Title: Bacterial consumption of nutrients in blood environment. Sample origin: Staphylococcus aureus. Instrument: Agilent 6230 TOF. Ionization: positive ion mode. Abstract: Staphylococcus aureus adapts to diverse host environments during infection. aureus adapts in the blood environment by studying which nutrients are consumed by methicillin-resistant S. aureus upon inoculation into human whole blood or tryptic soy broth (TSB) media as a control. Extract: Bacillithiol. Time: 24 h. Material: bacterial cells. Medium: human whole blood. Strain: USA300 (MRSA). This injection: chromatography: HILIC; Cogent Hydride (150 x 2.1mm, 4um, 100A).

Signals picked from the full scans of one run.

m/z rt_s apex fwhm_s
445.293 70 1.8e4 6
329.226 71 5.4e4 6
222.117 71 5.4e4 7
180.137 71 5.3e4 6
141.127 71 4.0e4 11
294.214 71 3.9e4 43
141.091 71 3.2e4 12
169.087 71 3.2e4 10
388.238 71 2.4e4 11
430.226 71 2.4e4 8
681.481 71 2.4e4 17
226.188 71 2.3e4 11
482.401 71 2.2e4 12
171.103 71 2.0e4 9
127.074 71 1.7e4 6
240.103 71 1.7e4 8
766.458 71 1.5e4 5
881.344 71 1.3e4 6
362.257 72 5.4e4 8
198.075 72 3.3e4 7
347.164 72 3.3e4 6
532.431 72 2.8e4 9
726.464 72 2.8e4 21
685.436 72 2.7e4 8
408.307 72 2.6e4 6
224.110 72 2.4e4 7
340.133 72 2.4e4 5
192.141 72 2.3e4 6
395.242 72 1.9e4 5
346.220 72 1.8e4 7
727.455 72 1.6e4 6
540.214 72 1.4e4 22
687.319 73 5.1e4 8
575.157 73 4.7e4 5
125.097 73 4.7e4 7
472.308 73 4.7e4 7
488.286 73 4.5e4 7
249.209 73 4.5e4 8
360.038 73 4.4e4 6
167.095 73 4.1e4 5
155.051 73 3.3e4 30
633.261 73 3.1e4 9
473.335 73 2.8e4 8
511.264 73 2.2e4 4
517.360 73 2.0e4 5
136.075 73 1.8e4 8
526.432 73 1.7e4 10
485.268 73 1.7e4 9
379.275 73 1.7e4 5
82.033 73 1.6e4 30
541.243 73 1.5e4 21
436.211 73 1.4e4 6
264.174 73 1.4e4 6
183.137 74 4.5e4 8
184.167 74 4.5e4 6
98.096 74 4.2e4 14
191.165 74 3.4e4 4
585.505 74 2.7e4 13
359.206 74 2.6e4 11
417.261 74 2.3e4 4
596.276 74 2.3e4 24
519.326 74 2.2e4 5
231.185 74 2.0e4 5
557.470 74 1.6e4 8
210.116 75 5.2e4 9
403.235 75 5.0e4 8
128.108 75 3.9e4 36
571.488 75 3.4e4 11
794.611 75 2.6e4 28
189.203 75 2.5e4 5
165.139 75 2.3e4 10
182.083 75 2.3e4 7
186.147 75 2.1e4 11
252.976 75 1.7e4 6
586.500 75 1.3e4 7
813.684 76 3.7e4 12
815.697 76 2.6e4 11
418.166 76 2.6e4 5
91.075 76 2.3e4 12
280.160 76 1.9e4 7
154.087 76 1.6e4 7
157.127 77 5.4e4 14
218.146 77 4.6e4 9
250.050 77 4.4e4 5
199.134 77 4.3e4 6
201.130 77 4.0e4 6
378.203 77 3.4e4 9
216.191 77 3.2e4 6
279.214 77 3.0e4 9
224.188 77 2.7e4 7
267.153 77 2.2e4 7
266.131 78 4.6e4 6
200.097 78 3.8e4 10
161.128 78 3.5e4 8
551.220 78 3.4e4 5
217.110 78 2.1e4 8
181.119 78 1.8e4 7
520.440 78 1.7e4 8
832.508 78 1.3e4 7
140.109 78 1.1e4 6
85.082 79 5.0e4 54
55.029 79 4.3e4 55
482.278 79 3.6e4 26
99.082 79 3.4e4 12
387.240 79 3.3e4 8
70.066 79 3.2e4 53
144.118 79 2.7e4 29
71.050 79 2.5e4 45
330.279 79 2.4e4 6
179.160 79 2.3e4 30
249.178 79 2.3e4 10
175.167 79 2.3e4 11
53.003 79 1.9e4 36
222.134 79 1.7e4 9
267.258 79 1.6e4 10
485.264 79 1.6e4 22
151.113 79 1.3e4 11
182.119 79 1.3e4 6
256.289 79 1.2e4 9
1040.443 79 1.0e4 11
152.144 80 4.1e4 12
467.179 80 4.0e4 10
90.060 80 3.4e4 18
93.091 80 3.3e4 56
483.156 80 3.2e4 7
515.417 80 2.9e4 7
599.447 80 2.8e4 5
539.368 80 2.2e4 6
445.196 80 1.8e4 14
153.133 80 1.8e4 12
86.061 80 1.5e4 26
246.132 81 3.4e4 14
366.066 81 2.8e4 5
657.489 81 2.6e4 6
306.100 81 2.6e4 13
177.054 81 2.4e4 8
250.058 81 2.2e4 7
283.137 81 1.7e4 5
645.569 81 1.5e4 10
576.491 81 1.5e4 11
296.146 81 1.2e4 9
474.119 81 1.1e4 9
319.242 81 9.6e3 6
621.421 82 3.3e4 9
558.428 82 3.2e4 13
258.083 82 2.4e4 7
560.512 82 2.3e4 13
631.475 82 2.0e4 6
422.305 82 1.8e4 7
342.209 82 1.5e4 4
659.504 82 1.1e4 6
633.483 82 1.1e4 7
176.097 83 5.3e4 12
478.306 83 2.7e4 11
87.088 83 2.3e4 16
350.329 83 1.5e4 32
326.258 84 4.2e4 14
286.159 84 2.5e4 12
287.229 84 2.3e4 9
688.117 85 4.1e4 8
879.642 85 2.4e4 16
191.123 85 1.5e4 7
712.096 85 1.3e4 4
173.095 86 4.4e4 9
195.158 86 3.7e4 7
666.688 87 3.8e4 16
183.083 87 3.3e4 5
1024.352 87 2.3e4 9
216.196 87 2.2e4 24
968.290 87 2.1e4 7
218.154 87 1.7e4 10
881.312 87 1.6e4 10
532.420 87 1.3e4 5
694.721 87 1.2e4 11
713.096 87 1.2e4 9
226.170 87 1.2e4 10
284.311 87 1.1e4 11
421.357 87 1.1e4 4
835.287 88 4.9e4 8
531.390 88 1.7e4 44
540.336 88 1.6e4 6
884.270 88 1.4e4 14
837.330 88 1.3e4 7
482.406 88 1.2e4 10
684.562 88 1.1e4 9
547.373 88 1.1e4 5
575.491 89 2.2e4 24
429.323 89 1.7e4 10
528.409 89 1.6e4 23
575.416 89 1.5e4 18
473.347 89 1.3e4 21
457.348 89 1.2e4 7
434.314 89 9.6e3 9
443.341 90 5.6e4 28
198.135 90 3.2e4 7
579.357 90 2.9e4 14
87.085 90 2.9e4 7
501.385 90 2.5e4 14
591.399 90 1.2e4 4
259.189 90 1.1e4 6
858.303 91 5.4e4 6
289.146 91 3.3e4 12
774.248 91 3.2e4 6
830.311 91 3.0e4 5
762.250 91 2.6e4 5
832.509 91 2.6e4 4
402.355 91 2.1e4 26
458.384 91 1.7e4 38
202.115 91 1.7e4 14
660.300 91 1.5e4 11
532.405 91 1.0e4 4
614.182 92 5.3e4 7
743.226 92 5.1e4 5
796.243 92 4.5e4 5
953.510 92 4.1e4 9
736.140 92 4.0e4 8
660.223 92 3.8e4 8
259.100 92 3.6e4 7
785.260 92 3.4e4 6
319.171 92 3.2e4 14
262.182 92 3.2e4 37
800.298 92 2.9e4 5
496.422 92 2.7e4 7
302.159 92 2.5e4 11
554.461 92 2.4e4 6
218.106 92 2.0e4 11
834.526 92 1.9e4 6
1074.470 92 1.9e4 12
380.341 92 1.9e4 16
513.501 92 1.9e4 17
270.319 92 1.8e4 7
810.529 92 1.8e4 14
253.176 92 1.5e4 5
296.140 92 1.5e4 7
648.206 92 1.4e4 4
126.094 92 1.4e4 10
200.238 92 1.3e4 29
228.268 92 1.2e4 12
467.116 93 4.9e4 4
438.383 93 4.8e4 14
233.066 93 2.7e4 7
824.309 93 2.6e4 11
231.104 93 2.5e4 18
250.078 93 2.3e4 5
230.113 93 2.2e4 6
146.027 93 2.0e4 18
506.479 93 2.0e4 16
752.115 93 1.6e4 8
216.130 93 1.5e4 7
550.506 93 1.4e4 6
272.262 94 5.0e4 19
190.056 94 4.8e4 12
490.325 94 4.3e4 16
176.040 94 4.3e4 14
181.142 94 3.2e4 10
486.113 94 2.5e4 8
228.032 94 2.3e4 4
298.349 94 1.8e4 4
304.302 94 1.6e4 8
779.309 94 1.2e4 4
292.161 94 1.0e4 9
139.121 95 4.1e4 12
412.050 95 3.6e4 16
712.159 95 3.4e4 7
649.155 95 3.3e4 8
452.378 95 2.5e4 4
150.127 95 2.4e4 32
430.382 95 2.2e4 11
413.049 95 2.0e4 8
713.142 95 2.0e4 6
474.357 95 2.0e4 6
242.287 95 1.9e4 14
230.250 95 1.7e4 13
144.172 95 1.5e4 29
475.106 95 1.3e4 15
450.359 96 4.5e4 4
286.278 96 3.7e4 18
189.206 96 3.0e4 15
214.256 96 3.0e4 18
108.082 96 2.8e4 34
136.112 96 2.7e4 37
182.191 96 2.3e4 31
300.294 96 2.1e4 9
314.307 96 2.1e4 24
280.146 96 2.1e4 11
308.133 96 2.0e4 19
180.144 96 1.8e4 11
288.290 96 1.7e4 10
312.365 96 1.6e4 13
284.320 96 1.5e4 4
256.292 96 1.5e4 7
166.102 96 1.4e4 22
280.265 96 1.1e4 14
115.050 96 1.0e4 4
430.048 96 1.0e4 6
202.219 97 5.0e4 15
358.984 97 4.6e4 14
187.042 97 4.6e4 11
549.083 97 4.5e4 14
354.988 97 2.9e4 15
360.982 97 2.8e4 14
326.956 97 1.8e4 14
419.042 97 1.5e4 13
660.312 97 1.0e4 10
470.109 97 9.0e3 17
206.188 97 8.3e3 6
173.058 98 5.2e4 8
238.158 98 4.9e4 6
198.131 98 4.3e4 5
158.096 98 2.2e4 7
729.263 98 2.1e4 4
92.071 98 1.8e4 7
133.960 98 1.7e4 10
456.074 98 1.6e4 11
260.167 98 1.0e4 11
80.974 99 5.3e4 11
236.119 99 4.1e4 6
131.962 99 3.9e4 11
205.089 99 1.6e4 10
100.988 99 1.4e4 9
253.137 99 1.3e4 4
572.393 99 1.2e4 9
206.139 99 1.2e4 17
458.071 99 9.5e3 9
186.010 99 9.2e3 5
512.137 99 8.9e3 7
269.104 100 5.4e4 13
228.187 100 2.8e4 5
215.173 100 2.4e4 7
201.117 100 2.1e4 7
218.158 100 2.1e4 9
365.172 100 1.9e4 15
647.460 100 1.4e4 11
125.079 100 1.2e4 7
619.439 100 9.1e3 10
811.531 100 8.2e3 6
466.114 101 5.4e4 33
836.543 101 3.0e4 15
297.063 101 2.7e4 12
165.140 101 1.9e4 6
171.107 101 1.6e4 4
245.083 101 1.5e4 7
240.096 101 1.1e4 12
141.136 101 9.5e3 5
153.042 102 5.2e4 7
410.053 102 4.4e4 15
112.999 102 3.4e4 8
468.111 102 3.1e4 26
399.304 102 2.5e4 17
838.557 102 1.8e4 15
176.087 102 1.6e4 8
137.109 102 1.6e4 7
520.444 102 1.5e4 7
355.282 102 8.5e3 8
576.501 102 8.3e3 7
461.023 102 7.8e3 5
516.248 103 4.3e4 4
788.528 103 2.9e4 14
478.293 103 2.6e4 10
219.103 103 1.6e4 11
355.228 103 9.5e3 8
295.215 103 8.0e3 10
401.125 103 7.8e3 13
249.092 104 5.3e4 6
234.101 104 4.9e4 6
132.133 104 4.5e4 8
644.567 104 4.5e4 17
210.067 104 3.5e4 7
532.396 104 2.4e4 13
666.688 104 1.5e4 6
596.379 104 1.5e4 32
590.472 104 1.2e4 10
319.146 104 9.7e3 5
319.245 104 9.4e3 8
596.275 104 9.4e3 12
342.320 104 9.4e3 29
142.102 104 9.2e3 4
550.505 104 8.9e3 6
513.498 104 8.8e3 5
790.539 105 3.4e4 9
813.680 105 2.5e4 11
774.543 105 2.4e4 11
256.089 105 2.3e4 6
337.069 105 2.2e4 6
815.697 105 1.9e4 11
1087.007 105 1.5e4 7
787.667 105 1.1e4 7
167.120 105 1.0e4 6
430.248 105 1.0e4 13
78.089 105 9.5e3 9
170.111 105 9.2e3 10
353.990 105 9.0e3 11
585.274 105 8.7e3 10
578.389 105 8.2e3 18
506.364 105 7.9e3 14
538.339 105 4.5e4 12
156.119 105 4.0e4 11
776.556 105 3.8e4 19
748.528 105 3.8e4 11
482.276 105 3.6e4 10
